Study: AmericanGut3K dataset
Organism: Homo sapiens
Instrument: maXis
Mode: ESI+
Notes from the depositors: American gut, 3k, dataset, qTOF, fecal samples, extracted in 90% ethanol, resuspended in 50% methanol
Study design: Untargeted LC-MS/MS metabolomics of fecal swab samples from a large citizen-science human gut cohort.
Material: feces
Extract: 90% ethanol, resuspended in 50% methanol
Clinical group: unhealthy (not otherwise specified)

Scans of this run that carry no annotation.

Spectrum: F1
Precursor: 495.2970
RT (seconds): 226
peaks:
89.0581 [4]
133.0844 [5]
396.3260 [56]
397.3281 [13]
398.3327 [3]
414.3369 [100]
415.3398 [28]
416.3405 [4]
495.2953 [13]
$$$$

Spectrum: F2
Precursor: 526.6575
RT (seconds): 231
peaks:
80.0546 [12]
87.0458 [21]
89.0586 [100]
103.0394 [16]
133.0845 [96]
146.0952 [13]
166.0890 [33]
175.0960 [15]
177.1121 [44]
180.1009 [41]
199.1250 [14]
215.1268 [27]
221.1333 [22]
265.1625 [18]
$$$$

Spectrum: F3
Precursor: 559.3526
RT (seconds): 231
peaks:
89.0613 [6]
133.0851 [9]
197.1164 [6]
215.1277 [100]
216.1285 [12]
259.1536 [12]
303.1791 [12]
347.2061 [7]
523.3067 [16]
524.3188 [6]
541.3232 [20]
542.3198 [6]
557.3079 [12]
559.3522 [17]
$$$$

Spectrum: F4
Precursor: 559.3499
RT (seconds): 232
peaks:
89.0606 [18]
133.0847 [21]
180.1004 [11]
215.1270 [100]
216.1298 [13]
259.1511 [13]
303.1783 [8]
347.2076 [8]
523.3110 [11]
524.3072 [6]
541.3179 [13]
542.3322 [6]
557.3060 [15]
557.6424 [14]
$$$$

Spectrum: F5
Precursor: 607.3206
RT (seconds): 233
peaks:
124.0749 [5]
164.0708 [3]
179.0923 [2]
180.1014 [72]
181.1047 [6]
182.0843 [2]
303.1687 [53]
304.1718 [9]
305.1826 [2]
315.1334 [2]
317.1450 [3]
329.1855 [4]
482.2268 [6]
607.3283 [100]
$$$$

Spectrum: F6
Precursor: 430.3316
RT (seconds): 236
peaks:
89.0610 [5]
100.0708 [4]
128.0721 [22]
133.0843 [7]
150.1814 [4]
159.0763 [5]
273.2072 [5]
291.1945 [5]
368.2271 [4]
414.2505 [8]
421.2369 [4]
428.1998 [4]
428.3090 [4]
430.3342 [100]
$$$$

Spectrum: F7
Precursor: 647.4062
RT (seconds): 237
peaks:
89.0600 [12]
115.0752 [4]
133.0860 [13]
177.1116 [8]
197.1184 [10]
215.1269 [100]
216.1317 [13]
241.1456 [5]
259.1535 [24]
303.1727 [8]
611.3535 [9]
629.3800 [22]
645.3351 [5]
647.4049 [18]
$$$$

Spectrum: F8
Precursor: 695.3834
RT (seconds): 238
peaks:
89.0586 [3]
120.0804 [2]
133.0860 [1]
177.1128 [3]
197.0965 [1]
215.1268 [2]
217.1283 [2]
287.6969 [1]
301.1288 [2]
487.6938 [1]
692.4263 [2]
693.3516 [3]
693.4144 [3]
695.3835 [100]
$$$$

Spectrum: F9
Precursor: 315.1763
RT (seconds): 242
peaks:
85.0436 [10]
171.0438 [12]
188.0360 [11]
212.2001 [12]
229.0829 [18]
236.0643 [12]
237.0551 [9]
263.1587 [10]
265.0949 [9]
272.1616 [11]
281.1745 [17]
299.2060 [12]
313.1953 [12]
315.1786 [100]
$$$$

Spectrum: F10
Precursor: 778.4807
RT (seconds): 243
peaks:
79.0548 [6]
89.0620 [12]
133.0854 [20]
177.1100 [8]
197.1194 [12]
215.1275 [95]
216.1333 [7]
259.1602 [13]
296.1154 [5]
303.1815 [15]
389.2203 [5]
679.4186 [5]
761.4471 [9]
778.4852 [100]
$$$$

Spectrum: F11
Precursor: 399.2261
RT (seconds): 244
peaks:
107.0482 [49]
108.0828 [25]
150.0912 [37]
159.1134 [16]
168.1020 [93]
180.1000 [26]
186.0880 [21]
233.1612 [16]
263.1485 [18]
274.1394 [26]
275.1793 [31]
293.1837 [100]
294.1929 [19]
397.2539 [17]
$$$$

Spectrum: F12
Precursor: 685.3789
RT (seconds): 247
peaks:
168.1022 [29]
180.1008 [23]
232.0960 [69]
250.1082 [50]
266.1011 [22]
268.1192 [100]
293.1864 [34]
303.1685 [32]
333.1791 [52]
375.1929 [33]
393.2017 [68]
631.3553 [25]
683.3828 [20]
685.3820 [20]
$$$$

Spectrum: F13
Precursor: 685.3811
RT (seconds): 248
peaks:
180.1007 [41]
232.0953 [35]
250.1065 [34]
266.1031 [42]
268.1203 [100]
293.1873 [30]
303.1706 [24]
333.1824 [40]
357.1808 [25]
391.1845 [44]
393.2011 [83]
631.3422 [27]
649.3661 [29]
685.3797 [41]
$$$$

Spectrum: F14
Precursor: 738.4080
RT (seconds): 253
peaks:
120.0689 [4]
129.0678 [5]
166.0855 [5]
180.1015 [100]
181.1016 [13]
195.1151 [5]
211.1311 [5]
305.1866 [15]
309.1470 [8]
398.2054 [6]
434.2328 [29]
435.2298 [6]
735.4029 [5]
738.4094 [30]
$$$$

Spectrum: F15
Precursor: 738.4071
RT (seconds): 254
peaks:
133.0867 [5]
160.0790 [5]
166.0848 [6]
168.0968 [7]
180.1010 [100]
181.1035 [19]
199.1312 [10]
291.1356 [6]
305.1850 [17]
345.1782 [6]
434.2281 [27]
595.3468 [7]
736.2434 [5]
738.4067 [24]
$$$$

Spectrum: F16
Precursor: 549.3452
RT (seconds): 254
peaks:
164.0706 [4]
225.1395 [7]
271.1466 [8]
285.1618 [5]
299.1755 [84]
300.1820 [100]
301.1869 [21]
302.1955 [5]
424.2579 [11]
425.2646 [23]
426.2756 [15]
427.2790 [5]
547.3247 [6]
549.3439 [97]
$$$$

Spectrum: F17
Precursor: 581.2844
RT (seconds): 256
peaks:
133.0674 [16]
151.0388 [54]
168.1037 [15]
177.1118 [9]
199.1270 [10]
271.0934 [77]
272.0997 [22]
289.1075 [100]
290.1107 [24]
293.1814 [27]
300.1884 [17]
547.3279 [12]
579.3395 [9]
581.2871 [13]
$$$$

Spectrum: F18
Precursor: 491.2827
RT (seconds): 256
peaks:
117.0718 [2]
143.1086 [1]
159.1145 [2]
161.1354 [2]
178.1219 [2]
255.2107 [2]
273.2211 [4]
383.2957 [4]
412.3199 [2]
430.3336 [10]
431.3351 [4]
472.3522 [1]
489.2905 [2]
491.2820 [100]
$$$$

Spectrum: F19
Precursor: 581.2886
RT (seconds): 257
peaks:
102.0675 [14]
133.0858 [26]
151.0356 [32]
168.0977 [19]
180.1024 [40]
271.0968 [60]
272.0987 [29]
289.1049 [100]
290.1127 [15]
293.1906 [41]
303.1653 [18]
315.1710 [19]
462.2132 [16]
579.3420 [20]
$$$$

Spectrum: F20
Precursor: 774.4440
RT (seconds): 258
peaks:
79.0562 [7]
180.1016 [29]
197.1063 [10]
199.1292 [9]
303.1707 [8]
313.1996 [9]
345.1777 [17]
357.1802 [68]
358.1847 [23]
649.3619 [30]
650.3666 [13]
763.5077 [7]
772.4131 [7]
774.4457 [100]
$$$$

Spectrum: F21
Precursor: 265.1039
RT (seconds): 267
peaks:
105.0330 [7]
105.0682 [5]
195.0084 [8]
208.0140 [6]
210.1196 [8]
217.1224 [7]
219.1130 [10]
234.1643 [15]
240.1476 [5]
241.0708 [6]
252.7461 [4]
262.8217 [6]
263.2405 [14]
265.1045 [100]
$$$$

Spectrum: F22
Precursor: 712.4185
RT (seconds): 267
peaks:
115.0564 [5]
133.0845 [9]
193.0479 [5]
217.1185 [6]
331.2039 [5]
535.9901 [5]
595.3403 [8]
596.3374 [7]
663.8582 [5]
685.7081 [5]
709.3146 [5]
709.3854 [5]
709.4278 [6]
712.4189 [100]
$$$$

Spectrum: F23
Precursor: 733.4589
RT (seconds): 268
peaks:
86.1029 [11]
133.0862 [30]
143.1058 [100]
144.1102 [16]
177.1113 [12]
180.1018 [76]
293.1761 [12]
308.2059 [11]
379.2990 [12]
405.2299 [14]
434.2237 [12]
536.2315 [12]
731.4325 [13]
733.4695 [19]
$$$$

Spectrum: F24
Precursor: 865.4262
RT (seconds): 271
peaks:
81.0326 [8]
169.0992 [10]
219.1371 [8]
299.1792 [8]
344.1641 [10]
345.1821 [22]
361.2025 [8]
448.1521 [11]
470.2675 [40]
471.2680 [8]
593.3377 [8]
595.3490 [100]
596.3540 [19]
597.3517 [11]
$$$$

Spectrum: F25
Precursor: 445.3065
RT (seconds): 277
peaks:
109.0992 [10]
119.0853 [11]
143.0871 [9]
253.1908 [8]
407.2775 [20]
411.2843 [8]
424.4154 [8]
426.2326 [11]
429.2948 [15]
442.3638 [10]
443.2253 [11]
443.2685 [10]
443.2967 [15]
445.3042 [100]
$$$$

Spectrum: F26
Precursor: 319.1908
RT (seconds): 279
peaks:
86.9188 [14]
137.0922 [19]
165.0919 [100]
177.0906 [24]
203.1058 [55]
204.1107 [16]
217.1199 [16]
249.1368 [16]
273.1443 [17]
273.2237 [16]
283.1595 [23]
301.1760 [75]
302.1831 [42]
319.1937 [54]
$$$$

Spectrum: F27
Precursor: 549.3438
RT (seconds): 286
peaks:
134.0925 [27]
177.1097 [11]
180.1014 [100]
181.1045 [16]
255.1482 [17]
257.1611 [55]
258.1694 [14]
300.1783 [10]
305.1845 [46]
422.2449 [34]
423.2473 [13]
531.2918 [11]
547.3359 [37]
549.3428 [41]
$$$$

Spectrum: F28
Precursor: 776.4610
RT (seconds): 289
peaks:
126.0901 [3]
180.1013 [85]
181.1042 [8]
182.1004 [3]
285.1636 [3]
303.1690 [12]
305.1849 [24]
359.1971 [41]
360.1996 [7]
472.2667 [3]
484.2803 [100]
485.2843 [30]
486.2803 [5]
776.4647 [6]
$$$$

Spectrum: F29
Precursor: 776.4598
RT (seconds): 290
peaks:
180.1014 [100]
181.1046 [11]
259.1431 [3]
285.1615 [4]
299.1757 [4]
303.1689 [9]
305.1868 [18]
306.1950 [3]
359.1964 [38]
360.1978 [8]
484.2799 [90]
485.2821 [29]
486.2871 [6]
776.4564 [9]
$$$$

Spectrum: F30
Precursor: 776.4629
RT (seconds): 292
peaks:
180.1009 [88]
181.1042 [11]
285.1545 [4]
299.1832 [9]
303.1721 [15]
304.1753 [4]
305.1814 [26]
306.1807 [5]
333.1733 [4]
359.1950 [45]
382.1481 [4]
481.2030 [4]
484.2803 [100]
485.2837 [38]
$$$$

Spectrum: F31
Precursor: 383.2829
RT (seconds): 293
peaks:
171.1373 [100]
172.1413 [13]
365.2531 [7]
$$$$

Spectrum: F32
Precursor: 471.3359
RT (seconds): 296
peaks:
89.0599 [3]
133.0847 [3]
171.1375 [100]
172.1409 [11]
453.3058 [14]
454.3101 [3]
471.3357 [3]
$$$$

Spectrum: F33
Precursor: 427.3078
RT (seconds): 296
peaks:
89.0588 [2]
131.1169 [4]
133.0854 [3]
171.1371 [100]
172.1411 [13]
407.3248 [8]
409.2779 [12]
410.2838 [5]
427.3094 [2]
$$$$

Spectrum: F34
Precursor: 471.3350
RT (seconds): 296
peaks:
89.0595 [3]
133.0859 [3]
171.1372 [100]
172.1411 [11]
453.3049 [14]
454.3090 [4]
471.3353 [4]
$$$$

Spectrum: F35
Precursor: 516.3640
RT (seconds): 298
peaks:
89.0601 [4]
133.0854 [5]
171.1371 [100]
172.1403 [11]
177.1113 [3]
497.3326 [18]
498.3347 [5]
514.3578 [21]
$$$$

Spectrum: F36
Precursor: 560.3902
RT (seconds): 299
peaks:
89.0599 [5]
133.0852 [5]
171.1373 [100]
172.1410 [10]
177.1113 [2]
541.3580 [18]
542.3621 [5]
558.3837 [39]
560.3907 [2]
$$$$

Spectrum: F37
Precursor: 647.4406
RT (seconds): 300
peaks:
89.0595 [6]
133.0859 [7]
171.1374 [100]
172.1409 [11]
177.1115 [3]
629.4127 [10]
630.4172 [4]
647.4388 [14]
$$$$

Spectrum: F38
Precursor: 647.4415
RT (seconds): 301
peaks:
89.0598 [7]
133.0853 [6]
171.1375 [100]
172.1409 [10]
177.1111 [2]
629.4116 [12]
630.4138 [3]
647.4415 [17]
$$$$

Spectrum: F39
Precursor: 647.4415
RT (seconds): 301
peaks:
89.0596 [7]
133.0850 [7]
171.1377 [100]
172.1401 [10]
177.1116 [3]
629.4109 [11]
630.4140 [5]
647.4396 [19]
$$$$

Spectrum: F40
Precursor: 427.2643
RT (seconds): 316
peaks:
114.0905 [2]
216.0621 [5]
254.2464 [9]
285.2416 [100]
286.2472 [21]
365.2068 [7]
366.2236 [3]
408.2501 [17]
409.2530 [4]
409.3413 [5]
410.3476 [3]
427.2675 [8]
$$$$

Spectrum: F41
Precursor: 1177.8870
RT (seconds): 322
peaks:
215.1784 [2]
339.2674 [6]
357.2783 [100]
358.2819 [26]
359.2853 [3]
375.2892 [13]
376.2909 [3]
785.5931 [31]
786.5974 [15]
787.6019 [4]
$$$$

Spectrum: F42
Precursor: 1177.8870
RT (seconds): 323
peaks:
215.1785 [2]
339.2681 [6]
357.2784 [100]
358.2818 [26]
359.2845 [3]
375.2892 [13]
376.2926 [3]
785.5934 [36]
786.5974 [19]
787.5997 [5]
$$$$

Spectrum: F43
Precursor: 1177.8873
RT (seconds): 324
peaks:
215.1785 [2]
339.2673 [6]
357.2783 [100]
358.2816 [26]
359.2843 [3]
375.2889 [14]
376.2915 [4]
785.5937 [36]
786.5977 [19]
787.5997 [5]
$$$$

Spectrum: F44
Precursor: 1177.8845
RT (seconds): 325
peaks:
339.2669 [6]
355.2629 [2]
357.2785 [100]
358.2814 [25]
359.2838 [3]
373.2736 [3]
375.2890 [14]
376.2925 [4]
783.5778 [4]
784.5803 [3]
785.5928 [36]
786.5972 [18]
787.6000 [5]
$$$$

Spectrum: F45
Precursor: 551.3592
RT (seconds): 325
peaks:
126.0906 [3]
136.1108 [27]
137.1161 [3]
180.1010 [100]
181.1042 [12]
259.1797 [42]
260.1826 [7]
261.1925 [4]
301.1863 [3]
305.1856 [24]
306.1901 [7]
426.2776 [8]
548.3134 [3]
551.3578 [9]
$$$$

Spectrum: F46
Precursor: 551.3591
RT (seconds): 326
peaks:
136.1124 [17]
137.1109 [4]
180.1009 [100]
181.1059 [12]
259.1807 [54]
260.1842 [8]
261.1864 [3]
305.1881 [26]
306.1873 [7]
373.1978 [5]
426.2712 [6]
427.2771 [3]
548.3188 [4]
551.3566 [7]
$$$$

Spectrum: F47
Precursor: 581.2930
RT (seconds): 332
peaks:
121.1023 [16]
145.0997 [30]
188.0714 [30]
192.0621 [23]
201.1618 [31]
205.0967 [25]
461.2530 [23]
501.2693 [18]
521.2734 [39]
523.2572 [41]
543.3553 [21]
544.3764 [17]
561.3660 [30]
581.2996 [100]
$$$$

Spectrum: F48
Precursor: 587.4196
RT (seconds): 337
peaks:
89.0595 [4]
133.0856 [6]
177.1117 [3]
199.1688 [100]
200.1723 [13]
569.3900 [18]
570.3928 [6]
587.4197 [15]
$$$$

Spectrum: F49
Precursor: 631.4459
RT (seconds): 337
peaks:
89.0597 [5]
133.0858 [5]
199.1687 [100]
200.1719 [11]
613.4172 [10]
614.4191 [3]
631.4452 [13]
$$$$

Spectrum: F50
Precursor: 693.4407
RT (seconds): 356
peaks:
89.0592 [5]
173.1331 [5]
315.2290 [6]
397.2318 [6]
457.2573 [4]
517.2776 [4]
554.3413 [3]
633.3220 [4]
635.3399 [5]
637.3203 [10]
689.4358 [6]
690.4435 [11]
691.4617 [9]
693.4430 [100]
$$$$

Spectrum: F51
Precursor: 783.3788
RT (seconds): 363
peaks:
161.1298 [13]
171.1362 [12]
541.3192 [13]
543.2962 [12]
601.3416 [14]
603.3221 [16]
661.3585 [12]
721.3840 [26]
723.3550 [35]
724.3813 [13]
779.3980 [21]
781.3991 [72]
781.4765 [19]
783.3857 [100]
$$$$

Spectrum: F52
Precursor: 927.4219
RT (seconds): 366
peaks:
131.0866 [4]
305.2263 [4]
627.3174 [4]
807.3771 [5]
867.4079 [8]
868.4049 [7]
923.0806 [3]
923.4332 [3]
923.5847 [8]
924.0912 [4]
924.5886 [4]
925.4359 [16]
925.5581 [13]
927.4208 [100]
$$$$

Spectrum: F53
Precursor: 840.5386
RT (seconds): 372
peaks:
227.2003 [3]
228.2030 [2]
639.3548 [2]
836.5843 [2]
837.5054 [2]
838.0058 [2]
840.5391 [100]
$$$$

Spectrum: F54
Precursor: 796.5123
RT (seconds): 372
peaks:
89.0596 [2]
133.0854 [2]
227.1998 [3]
228.2042 [2]
595.3307 [3]
792.5568 [2]
793.4772 [4]
793.9811 [3]
794.4816 [2]
796.5124 [100]
$$$$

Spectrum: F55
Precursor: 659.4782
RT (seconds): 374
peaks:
89.0599 [8]
133.0858 [9]
177.1118 [4]
227.2001 [100]
228.2032 [14]
463.2505 [2]
641.4467 [8]
642.4504 [3]
659.4779 [14]
$$$$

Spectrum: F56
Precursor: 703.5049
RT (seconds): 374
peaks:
89.0594 [6]
133.0855 [8]
177.1123 [3]
227.2000 [100]
228.2038 [14]
507.2783 [2]
685.4733 [6]
686.4777 [2]
703.5037 [14]
$$$$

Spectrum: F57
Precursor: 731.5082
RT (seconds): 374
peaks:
89.0597 [6]
133.0855 [8]
177.1112 [5]
227.2000 [100]
228.2031 [15]
359.2792 [2]
729.5012 [12]
$$$$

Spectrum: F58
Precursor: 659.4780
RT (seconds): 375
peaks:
89.0598 [6]
133.0852 [7]
177.1121 [4]
227.2001 [100]
228.2034 [15]
641.4475 [12]
642.4518 [5]
659.4774 [20]
$$$$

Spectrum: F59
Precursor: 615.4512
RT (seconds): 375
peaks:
89.0600 [4]
133.0853 [6]
177.1122 [2]
227.2000 [100]
228.2031 [16]
419.2240 [2]
597.4216 [12]
598.4252 [4]
615.4516 [11]
$$$$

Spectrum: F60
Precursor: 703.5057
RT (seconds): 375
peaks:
89.0600 [7]
133.0855 [6]
177.1113 [3]
227.2000 [100]
228.2035 [17]
641.4473 [4]
685.4727 [7]
703.5034 [15]
$$$$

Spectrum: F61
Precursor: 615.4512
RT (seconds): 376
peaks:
89.0600 [5]
133.0856 [5]
177.1123 [2]
227.2002 [100]
228.2033 [16]
597.4205 [10]
598.4258 [3]
615.4515 [10]
$$$$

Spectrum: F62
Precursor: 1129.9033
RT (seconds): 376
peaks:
149.1325 [4]
163.1473 [4]
177.1631 [3]
195.1376 [5]
249.1844 [4]
263.1997 [4]
323.2733 [6]
341.2832 [13]
359.2941 [100]
360.2977 [26]
735.5953 [5]
753.6039 [26]
754.6075 [13]
755.6101 [4]
$$$$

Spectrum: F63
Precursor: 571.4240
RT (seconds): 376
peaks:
89.0595 [4]
133.0851 [4]
227.2001 [100]
228.2033 [16]
553.3943 [13]
554.3979 [4]
571.4233 [7]
$$$$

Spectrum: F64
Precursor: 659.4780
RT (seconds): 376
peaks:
89.0601 [6]
133.0854 [6]
177.1104 [2]
227.2000 [100]
228.2034 [17]
597.4213 [4]
641.4480 [7]
642.4493 [3]
659.4782 [13]
$$$$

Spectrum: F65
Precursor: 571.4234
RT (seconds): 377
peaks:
89.0599 [4]
133.0849 [4]
227.1999 [100]
228.2032 [15]
553.3950 [13]
554.3986 [4]
571.4234 [8]
$$$$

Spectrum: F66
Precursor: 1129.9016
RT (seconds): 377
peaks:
149.1314 [3]
163.1475 [4]
177.1630 [3]
195.1375 [4]
249.1840 [4]
323.2714 [5]
341.2831 [12]
342.2869 [3]
359.2937 [100]
360.2978 [25]
735.5903 [6]
753.6035 [28]
754.6076 [14]
755.6063 [4]
$$$$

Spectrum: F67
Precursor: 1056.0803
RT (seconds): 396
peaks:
169.0971 [93]
197.1646 [43]
247.1457 [73]
272.1058 [97]
275.1373 [73]
403.1978 [64]
472.2183 [50]
496.2589 [48]
587.3221 [53]
678.3685 [56]
922.5431 [100]
923.5499 [42]
1053.5126 [55]
1056.0820 [63]
$$$$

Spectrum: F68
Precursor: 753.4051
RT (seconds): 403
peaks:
133.0899 [5]
161.1335 [8]
357.2758 [100]
358.2825 [54]
359.2865 [9]
513.3135 [6]
573.3388 [5]
590.4197 [6]
633.3614 [6]
693.3864 [15]
750.4717 [11]
751.4232 [27]
751.4930 [8]
753.4036 [62]
$$$$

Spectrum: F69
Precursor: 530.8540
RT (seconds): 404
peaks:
89.0573 [10]
109.1018 [4]
131.0692 [4]
133.0820 [12]
144.0764 [3]
188.0988 [6]
211.2049 [3]
255.2312 [100]
256.2352 [17]
303.1078 [5]
457.2857 [8]
520.8707 [3]
522.3459 [7]
529.2997 [22]
$$$$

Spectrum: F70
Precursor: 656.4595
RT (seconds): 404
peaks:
85.1030 [3]
87.0442 [30]
89.0573 [7]
133.0864 [5]
177.1089 [7]
227.2005 [100]
228.1986 [5]
255.2294 [4]
276.1558 [4]
291.2260 [4]
653.3930 [6]
654.4185 [4]
654.4791 [4]
656.4662 [58]
$$$$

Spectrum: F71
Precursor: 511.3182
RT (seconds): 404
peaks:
87.0450 [3]
89.0591 [13]
133.0860 [15]
177.1109 [7]
211.2039 [3]
221.1381 [3]
227.2002 [48]
228.2033 [5]
255.2306 [98]
256.2359 [21]
500.3275 [3]
508.3008 [3]
508.8391 [4]
511.3182 [100]
$$$$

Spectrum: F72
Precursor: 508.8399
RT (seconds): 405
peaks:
89.0598 [9]
133.0857 [8]
166.0884 [3]
177.1099 [3]
210.1176 [3]
221.1379 [4]
227.2009 [54]
228.2032 [7]
255.2312 [100]
256.2327 [12]
500.3305 [3]
506.3327 [4]
507.2928 [4]
508.8449 [4]
$$$$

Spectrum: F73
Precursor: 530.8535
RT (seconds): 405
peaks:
131.0719 [3]
133.0828 [10]
144.0771 [5]
177.1125 [4]
188.1048 [5]
255.2311 [100]
256.2372 [27]
299.2597 [4]
337.2316 [6]
522.3405 [4]
522.8447 [4]
529.2264 [5]
529.3001 [33]
530.8576 [8]
$$$$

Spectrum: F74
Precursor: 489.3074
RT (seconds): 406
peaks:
85.1016 [3]
89.0584 [12]
133.0840 [6]
163.1491 [2]
177.1114 [7]
211.2028 [3]
221.1364 [3]
227.1995 [10]
255.2312 [92]
256.2343 [20]
257.2377 [2]
478.8119 [3]
487.3575 [11]
489.3050 [100]
$$$$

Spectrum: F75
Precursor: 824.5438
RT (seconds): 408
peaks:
255.2325 [4]
256.2342 [2]
257.2369 [1]
595.3280 [3]
820.5870 [2]
821.5870 [1]
824.5445 [100]
$$$$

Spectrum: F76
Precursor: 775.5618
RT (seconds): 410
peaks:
89.0599 [6]
133.0848 [6]
177.1120 [3]
255.2311 [100]
256.2349 [17]
757.5328 [4]
775.5624 [16]
$$$$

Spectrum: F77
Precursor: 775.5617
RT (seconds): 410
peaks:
89.0598 [5]
133.0856 [6]
177.1111 [3]
255.2310 [100]
256.2343 [17]
757.5312 [4]
775.5615 [15]
$$$$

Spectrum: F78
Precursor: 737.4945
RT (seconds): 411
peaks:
735.4875 [100]
737.4929 [11]
$$$$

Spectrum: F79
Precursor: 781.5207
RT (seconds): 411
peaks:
779.5148 [100]
781.5217 [11]
$$$$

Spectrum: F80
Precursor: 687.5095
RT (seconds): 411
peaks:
89.0597 [4]
133.0856 [5]
177.1118 [3]
255.2314 [100]
256.2348 [18]
257.2381 [2]
669.4794 [11]
670.4824 [4]
687.5092 [24]
$$$$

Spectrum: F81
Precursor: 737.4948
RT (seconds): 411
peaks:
735.4883 [100]
737.4938 [10]
$$$$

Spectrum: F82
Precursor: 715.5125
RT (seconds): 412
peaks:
89.0598 [5]
133.0853 [7]
177.1110 [3]
255.2312 [100]
256.2350 [19]
387.3103 [2]
713.5053 [10]
$$$$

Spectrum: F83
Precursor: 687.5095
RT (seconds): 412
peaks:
89.0598 [4]
133.0854 [6]
177.1112 [3]
255.2313 [100]
256.2347 [16]
669.4803 [13]
670.4830 [5]
687.5097 [25]
$$$$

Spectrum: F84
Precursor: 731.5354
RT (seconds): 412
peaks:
89.0603 [5]
133.0851 [6]
177.1117 [2]
255.2315 [100]
256.2348 [17]
257.2410 [2]
669.4807 [3]
713.5021 [5]
731.5348 [15]
$$$$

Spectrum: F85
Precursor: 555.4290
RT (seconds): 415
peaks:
89.0592 [2]
133.0855 [3]
255.2310 [100]
256.2348 [18]
537.3994 [14]
538.4030 [5]
555.4301 [5]
$$$$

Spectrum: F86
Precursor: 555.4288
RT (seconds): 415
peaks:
89.0599 [3]
133.0851 [3]
255.2312 [100]
256.2350 [18]
537.3994 [19]
538.4022 [6]
555.4294 [8]
$$$$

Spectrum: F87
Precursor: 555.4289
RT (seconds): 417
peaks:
89.0597 [3]
133.0856 [3]
255.2310 [100]
256.2346 [17]
537.3998 [14]
538.4025 [5]
555.4293 [6]
$$$$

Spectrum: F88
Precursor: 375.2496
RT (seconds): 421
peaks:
95.0858 [7]
119.8615 [6]
139.0385 [7]
142.0934 [9]
180.0919 [6]
227.1991 [12]
243.1913 [6]
255.2276 [5]
286.0191 [9]
299.2597 [6]
339.2881 [6]
342.2804 [6]
358.2700 [7]
375.2476 [100]
$$$$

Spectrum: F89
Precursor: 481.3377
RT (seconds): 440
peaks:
85.1000 [2]
89.0599 [17]
91.0774 [2]
133.0851 [30]
155.1007 [4]
177.1122 [15]
221.1384 [3]
243.1525 [2]
265.1616 [3]
283.2628 [100]
284.2660 [16]
285.2696 [3]
353.2156 [2]
479.3351 [5]
$$$$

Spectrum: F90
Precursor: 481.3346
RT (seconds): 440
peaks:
87.0440 [4]
89.0600 [22]
102.0690 [3]
133.0845 [20]
146.0953 [2]
155.0983 [2]
177.1118 [12]
178.1129 [2]
221.1367 [4]
239.2369 [5]
283.2624 [100]
284.2657 [26]
285.2675 [2]
479.3301 [3]
$$$$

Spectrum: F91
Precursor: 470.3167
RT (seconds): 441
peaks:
85.1008 [4]
89.0594 [6]
133.0869 [8]
144.0747 [3]
177.1143 [3]
188.1022 [3]
210.1142 [3]
239.2362 [6]
254.1489 [3]
283.2626 [100]
284.2668 [20]
351.1915 [3]
467.2671 [3]
470.3153 [11]
$$$$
